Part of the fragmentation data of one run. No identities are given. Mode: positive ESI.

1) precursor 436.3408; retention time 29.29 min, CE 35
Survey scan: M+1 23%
#m/z  Intensität
279.7563  3
391.1990  13
392.0807  100
394.1848  4

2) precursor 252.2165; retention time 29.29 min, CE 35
#m/z  Intensität
150.9859  3
207.1384  100
210.8606  12
220.0748  4
228.9113  6
233.9272  29
235.0492  5

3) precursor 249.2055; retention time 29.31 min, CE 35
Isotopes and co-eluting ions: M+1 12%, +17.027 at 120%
#m/z  Intensität
100.9387  7
115.0374  29
116.9199  11
172.9254  100
174.8937  7
230.9481  12

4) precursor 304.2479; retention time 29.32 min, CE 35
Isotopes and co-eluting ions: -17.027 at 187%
#m/z  Intensität
198.7749  5
233.2076  3
241.0111  6
258.0574  9
259.1348  4
260.1151  3
262.9430  33
280.8665  13
286.1305  35
286.8284  100

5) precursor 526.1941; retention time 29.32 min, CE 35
#m/z  Intensität
462.1822  62
482.9721  76
484.3503  70
499.2004  67
507.5622  66
508.2345  100

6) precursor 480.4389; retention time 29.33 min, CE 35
#m/z  Intensität
211.0724  100
350.2040  25
421.1871  16
426.9272  39
438.8176  31
455.6599  54
462.0896  52
462.8287  39
464.7605  32

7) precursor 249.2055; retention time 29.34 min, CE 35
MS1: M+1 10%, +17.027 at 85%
#m/z  Intensität
100.9583  6
114.9027  30
116.9105  12
173.1620  100
174.9224  8
193.0340  5
230.9891  10

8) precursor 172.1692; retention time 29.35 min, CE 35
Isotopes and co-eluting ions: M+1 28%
#m/z  Intensität
87.9695  7
89.0713  19
90.0057  12
116.0083  42
125.9626  17
130.8501  100
148.8965  4
155.0823  9

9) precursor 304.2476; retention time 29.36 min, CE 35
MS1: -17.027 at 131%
#m/z  Intensität
198.9986  14
241.2178  4
259.0294  8
262.8936  39
280.6923  8
286.1143  33
286.9241  100

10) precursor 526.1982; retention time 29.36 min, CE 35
#m/z  Intensität
264.2511  25
299.9965  19
375.2202  15
385.8344  29
423.2800  35
443.0252  19
453.7247  22
463.2110  31
464.1476  15
467.0091  100
483.2059  19
493.9365  85

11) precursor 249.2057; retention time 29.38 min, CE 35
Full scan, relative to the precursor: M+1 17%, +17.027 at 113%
#m/z  Intensität
100.9729  7
115.0679  22
116.9770  10
173.0000  100
174.9770  6
230.9139  12

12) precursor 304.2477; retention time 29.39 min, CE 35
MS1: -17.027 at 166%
#m/z  Intensität
175.1965  4
199.1134  11
241.1792  10
244.1057  5
252.2360  5
259.2872  4
262.7896  39
268.7895  5
285.9986  27
286.8597  100
292.2407  3

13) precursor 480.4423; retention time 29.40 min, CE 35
#m/z  Intensität
269.2229  29
308.1603  51
356.8784  18
398.9667  27
422.2482  16
437.8621  44
439.7206  38
452.5540  100
454.0887  18
457.3355  43
463.0284  40
465.2601  73

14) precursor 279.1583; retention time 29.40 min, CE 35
#m/z  Intensität
148.9416  40
166.9791  9
200.8845  3
202.9613  4
204.9948  100
232.9495  3
237.2311  3
237.9378  14
243.1032  4
261.2746  16

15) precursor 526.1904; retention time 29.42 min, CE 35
#m/z  Intensität
326.0916  18
358.0671  12
408.3050  21
416.8055  22
420.2599  17
432.2296  19
462.9909  17
479.9460  42
484.6749  22
498.7429  47
507.9650  100
509.2391  35

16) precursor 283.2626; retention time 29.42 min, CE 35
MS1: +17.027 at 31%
#m/z  Intensität
80.9401  4
95.0562  17
96.9661  6
108.9641  23
120.9194  8
135.0891  13
149.0675  16
151.0182  6
163.1639  6
165.0916  6
177.1140  6
191.1747  8
198.9635  5
237.0927  4
241.1363  7
247.3107  43
265.1334  100
266.9955  10

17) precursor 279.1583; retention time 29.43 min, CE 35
#m/z  Intensität
148.9481  33
166.8487  6
200.9774  5
204.8491  100
221.2551  7
234.9060  3
237.9193  12
243.1177  4
261.0984  11

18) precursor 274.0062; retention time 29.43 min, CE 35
#m/z  Intensität
105.1221  14
118.8454  18
123.0373  18
134.0674  24
148.9363  18
177.1207  22
184.2015  31
191.1494  38
204.2398  22
206.1163  37
211.2057  26
227.8368  30
233.1549  39
244.1994  35
246.0372  19
255.0291  100
256.2293  79
257.0446  15

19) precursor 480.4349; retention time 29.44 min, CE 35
#m/z  Intensität
366.8146  45
401.2230  49
412.8186  33
433.9595  100
438.0866  36
455.1390  31
462.4846  82
463.2391  72

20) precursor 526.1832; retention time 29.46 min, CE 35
#m/z  Intensität
317.7853  13
421.0065  23
438.0948  14
448.2976  23
489.9961  100
508.0003  47
509.1505  28

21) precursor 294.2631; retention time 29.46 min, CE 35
#m/z  Intensität
248.9732  100
276.0920  5

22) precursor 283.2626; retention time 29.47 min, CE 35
#m/z  Intensität
95.0367  22
97.0606  4
99.0683  4
109.0047  13
121.0365  8
123.1386  5
135.0305  14
149.0803  12
151.0347  5
155.1888  5
163.1232  5
165.1928  4
170.9742  4
183.1360  4
199.0955  4
247.2355  43
265.1706  100
266.9765  11

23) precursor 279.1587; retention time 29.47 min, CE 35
#m/z  Intensität
148.9433  31
166.9230  5
204.7986  100
233.0883  4
237.9550  9
251.0087  3
261.1361  17

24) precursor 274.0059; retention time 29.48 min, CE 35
#m/z  Intensität
149.1357  15
150.1929  5
160.9769  19
162.9957  15
174.9128  13
177.2033  17
179.1683  7
182.2025  17
191.1932  5
203.2088  6
212.0518  6
217.1981  34
225.9893  8
229.2889  22
229.9691  5
237.2296  7
255.2549  10
256.2639  100

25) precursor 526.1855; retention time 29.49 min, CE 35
#m/z  Intensität
337.1831  16
367.1172  17
371.9315  25
445.7513  50
446.4418  31
480.0859  51
484.8050  100
489.8255  87
503.9283  31

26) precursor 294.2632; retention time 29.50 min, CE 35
#m/z  Intensität
248.9805  100
275.9729  3

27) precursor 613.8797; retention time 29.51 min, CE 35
#m/z  Intensität
355.0465  47
495.0925  100
555.7260  81
563.0395  23
577.7420  33
595.8840  84

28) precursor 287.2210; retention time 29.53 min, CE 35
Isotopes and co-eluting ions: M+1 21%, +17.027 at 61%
#m/z  Intensität
87.0000  15
111.1446  22
124.9989  19
135.0547  15
162.9520  23
171.0194  17
175.0502  95
177.2292  21
187.0433  38
199.1628  49
206.9277  23
222.8232  30
224.9700  61
245.9598  29
259.2661  23
269.1122  100
269.9608  68
271.0442  70

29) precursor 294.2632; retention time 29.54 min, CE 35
#m/z  Intensität
248.9916  100
253.0127  3
275.9937  4

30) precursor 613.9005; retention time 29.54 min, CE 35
#m/z  Intensität
269.9626  58
355.9813  73
555.3583  70
592.0468  100
594.8205  40
599.2011  76

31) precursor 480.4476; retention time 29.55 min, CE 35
#m/z  Intensität
370.9316  23
394.3200  30
405.8213  33
420.7566  81
423.0351  11
438.9970  100
439.7791  17
451.9839  25
462.0620  59
463.5469  55

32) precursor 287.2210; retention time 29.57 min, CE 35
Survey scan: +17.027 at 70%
#m/z  Intensität
91.0329  8
125.0501  13
174.8633  29
187.0865  16
199.0512  35
222.9393  8
224.9264  94
231.1159  19
233.2910  20
239.1176  18
242.1950  10
245.9265  38
249.0828  11
269.0953  100
269.9648  24
270.9362  34
271.8134  10
281.0678  11

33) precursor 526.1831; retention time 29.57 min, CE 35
#m/z  Intensität
302.0011  89
463.3842  68
484.9389  38
490.1265  48
506.4076  100
507.4107  98
517.6633  98

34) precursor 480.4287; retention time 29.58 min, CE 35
#m/z  Intensität
264.1613  22
315.0570  33
345.2122  22
373.0315  24
420.8989  50
422.0219  31
425.9641  49
434.2030  52
438.9334  92
439.5401  100
461.9394  76

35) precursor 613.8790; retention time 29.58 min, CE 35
#m/z  Intensität
572.5710  100
592.4473  36
597.0636  74

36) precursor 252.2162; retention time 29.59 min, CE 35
#m/z  Intensität
151.1486  5
189.0802  4
207.0883  100
210.9728  22
224.0667  4
229.0629  4
234.0908  19
235.0286  4

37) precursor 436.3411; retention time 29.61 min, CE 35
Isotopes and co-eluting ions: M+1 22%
#m/z  Intensität
148.8749  5
391.1502  100

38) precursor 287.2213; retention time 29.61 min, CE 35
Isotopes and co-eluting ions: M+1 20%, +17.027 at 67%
#m/z  Intensität
125.0344  18
132.9523  17
160.9698  13
175.0555  40
185.1497  24
186.9875  28
189.0067  20
192.9290  15
199.0534  74
220.1486  16
223.1933  14
224.9655  40
242.1587  17
245.8672  20
257.1744  20
269.1843  100
270.0630  14
270.9466  24

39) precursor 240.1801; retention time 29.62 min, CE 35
#m/z  Intensität
195.0445  100

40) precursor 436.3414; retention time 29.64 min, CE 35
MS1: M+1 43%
#m/z  Intensität
390.4053  13
391.1092  100

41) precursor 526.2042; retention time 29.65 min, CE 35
#m/z  Intensität
294.1248  22
390.1317  26
436.7951  24
454.7300  33
463.1962  18
465.9663  47
469.6896  30
472.1552  20
484.6790  100
496.7825  24
501.0944  88
502.9002  42
508.6887  55
509.5450  18

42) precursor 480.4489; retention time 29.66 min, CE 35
#m/z  Intensität
360.2397  56
392.1031  31
417.2697  40
434.0309  40
435.4070  30
436.3589  100
438.2845  27
463.6924  40
464.9468  22

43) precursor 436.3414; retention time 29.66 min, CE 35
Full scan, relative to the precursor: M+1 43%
#m/z  Intensität
148.8266  3
217.2199  3
391.2780  25
391.9966  100
395.8996  6
402.4272  3
421.2190  3

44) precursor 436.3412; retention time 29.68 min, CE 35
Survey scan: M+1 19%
#m/z  Intensität
390.3623  9
390.9651  100

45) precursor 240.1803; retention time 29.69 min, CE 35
#m/z  Intensität
195.0794  100

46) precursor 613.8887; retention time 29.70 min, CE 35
#m/z  Intensität
298.9865  24
513.3958  36
568.2171  22
569.4752  58
581.8623  36
596.4302  100
604.5396  24

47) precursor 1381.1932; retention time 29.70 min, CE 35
#m/z  Intensität
1344.7319  100

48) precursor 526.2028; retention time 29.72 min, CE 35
#m/z  Intensität
443.2209  19
451.8572  22
480.8441  29
483.2841  100
490.3362  12
505.9620  69
508.7219  20
509.5002  15

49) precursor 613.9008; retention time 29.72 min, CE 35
#m/z  Intensität
357.6091  78
568.0038  73
586.7080  62
597.1238  100

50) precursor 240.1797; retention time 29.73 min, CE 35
#m/z  Intensität
195.0988  100

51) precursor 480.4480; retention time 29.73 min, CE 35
#m/z  Intensität
304.9387  12
305.8662  42
338.8275  19
362.2260  29
376.1650  21
405.9269  35
419.9210  15
433.7528  100
438.8842  29
462.5584  42
464.8897  31
472.4354  38

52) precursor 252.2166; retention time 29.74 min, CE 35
#m/z  Intensität
150.9050  6
207.0258  100
211.0949  18
229.0640  5
234.0199  22

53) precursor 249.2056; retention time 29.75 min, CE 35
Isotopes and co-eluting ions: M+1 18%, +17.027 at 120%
#m/z  Intensität
100.8707  8
114.8543  34
116.8610  13
172.9760  100
175.1463  3
231.0634  9

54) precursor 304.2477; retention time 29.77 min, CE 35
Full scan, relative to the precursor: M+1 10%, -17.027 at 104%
#m/z  Intensität
199.0992  6
258.2233  8
259.0144  5
262.7857  28
263.7640  5
268.1048  5
268.7177  4
280.6912  6
283.8774  5
285.9659  26
286.8907  100

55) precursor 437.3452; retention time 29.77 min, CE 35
#m/z  Intensität
149.0187  7
150.0603  4
391.1093  6
391.9076  100
428.4649  3

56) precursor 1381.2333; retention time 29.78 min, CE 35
#m/z  Intensität
1150.0447  100
1355.8887  23

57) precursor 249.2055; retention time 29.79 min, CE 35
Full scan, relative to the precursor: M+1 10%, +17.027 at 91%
#m/z  Intensität
115.0260  30
116.8875  11
172.9880  100
175.1089  7
230.9252  12

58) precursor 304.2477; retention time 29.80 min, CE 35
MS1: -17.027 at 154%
#m/z  Intensität
198.9721  19
223.0771  6
241.1151  7
259.1295  8
262.7820  50
263.9912  9
274.9981  4
280.7864  7
286.1996  46
286.9536  100

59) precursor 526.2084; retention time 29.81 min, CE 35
#m/z  Intensität
319.1598  58
398.3121  40
413.5013  19
428.0349  85
453.1327  100
459.0957  56
485.2441  64
489.5267  32
490.1696  27
502.5147  78
508.0294  27
509.8665  44

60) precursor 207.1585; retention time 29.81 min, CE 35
#m/z  Intensität
88.9255  18
133.0389  48
145.0018  32
151.0034  100
189.0366  11

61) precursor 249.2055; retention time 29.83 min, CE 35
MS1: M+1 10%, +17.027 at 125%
#m/z  Intensität
100.9349  6
116.9872  9
172.9706  100
174.8975  9
230.9694  9

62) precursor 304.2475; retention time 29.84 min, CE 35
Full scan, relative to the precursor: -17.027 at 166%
#m/z  Intensität
199.1517  10
240.7414  3
258.1752  14
258.8918  8
262.9327  40
263.9655  15
280.9756  14
286.2122  62
286.9745  100

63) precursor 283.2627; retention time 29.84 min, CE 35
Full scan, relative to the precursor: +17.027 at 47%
#m/z  Intensität
95.0312  18
96.8860  6
107.0183  6
109.0489  13
111.0797  6
120.9878  7
123.0872  4
135.0081  16
141.1538  5
149.1086  13
151.0987  11
163.1405  6
165.0290  5
177.0033  5
241.1873  5
247.2973  42
265.1508  100
267.0112  6

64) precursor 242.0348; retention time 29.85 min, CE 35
#m/z  Intensität
81.0805  5
108.8883  10
123.0693  4
149.0654  9
177.1336  8
185.1349  12
195.1580  4
195.9755  19
197.1005  9
200.8768  100
205.0855  10
205.9851  4
212.9566  6
214.0049  9
218.9795  4
223.2299  32
224.1696  21
238.2320  5

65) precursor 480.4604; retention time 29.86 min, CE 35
#m/z  Intensität
203.7935  58
307.0485  21
308.0925  29
314.1893  21
321.8129  26
337.1873  30
342.9691  63
360.4003  32
365.2121  100
421.8062  60
435.2007  39
436.9897  15
459.0598  19
463.0112  32
465.3648  91

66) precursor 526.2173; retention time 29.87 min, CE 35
#m/z  Intensität
300.0629  43
370.3365  40
379.8083  27
421.7723  36
436.2042  81
479.9600  33
484.7428  77
491.0030  31
508.3577  100
509.1825  52

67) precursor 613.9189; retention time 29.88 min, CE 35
#m/z  Intensität
282.1013  23
483.7632  21
555.4727  29
568.0005  14
581.5251  100
591.0926  8
595.2343  16
604.2097  37

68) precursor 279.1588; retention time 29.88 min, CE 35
#m/z  Intensität
149.0143  37
166.8429  7
201.0363  6
204.8563  100
221.0807  5
223.0483  3
233.0314  4
238.0716  7
261.1199  11

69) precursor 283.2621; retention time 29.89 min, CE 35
#m/z  Intensität
82.9523  3
95.0036  22
108.9636  20
121.1195  7
122.9903  9
135.0533  14
137.0594  7
149.0490  17
151.1862  4
155.0314  4
163.1751  8
165.1079  7
177.1291  5
199.0394  6
237.0586  6
247.2711  34
265.1797  100
266.7050  7

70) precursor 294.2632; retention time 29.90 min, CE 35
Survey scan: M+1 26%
#m/z  Intensität
173.0085  3
248.9667  100
276.1379  4

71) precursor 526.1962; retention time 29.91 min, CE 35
#m/z  Intensität
338.3440  47
395.1022  40
401.1168  100
452.0750  65
465.1017  17
484.8082  67
506.3737  19
508.1473  41
523.9780  74

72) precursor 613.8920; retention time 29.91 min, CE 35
#m/z  Intensität
266.9692  31
343.1370  41
357.0815  13
368.2953  22
540.8096  17
568.3516  83
569.3723  29
595.9747  100

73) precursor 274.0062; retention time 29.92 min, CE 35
#m/z  Intensität
134.9776  25
151.0876  11
160.8761  7
162.9440  15
172.0116  7
175.0697  17
188.7710  6
196.0703  8
199.1342  9
203.0534  16
204.1451  21
228.0183  27
229.2389  33
232.8294  58
246.1086  30
255.2697  22
256.1451  100
257.1481  21

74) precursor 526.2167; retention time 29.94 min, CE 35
#m/z  Intensität
399.7516  44
485.7230  40
489.8251  100
507.7586  28
509.0224  89

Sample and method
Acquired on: LTQ-FT (Thermo Fisher Scientific)
Run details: blank or medium control
Dataset: LC-MS analysis of parsley
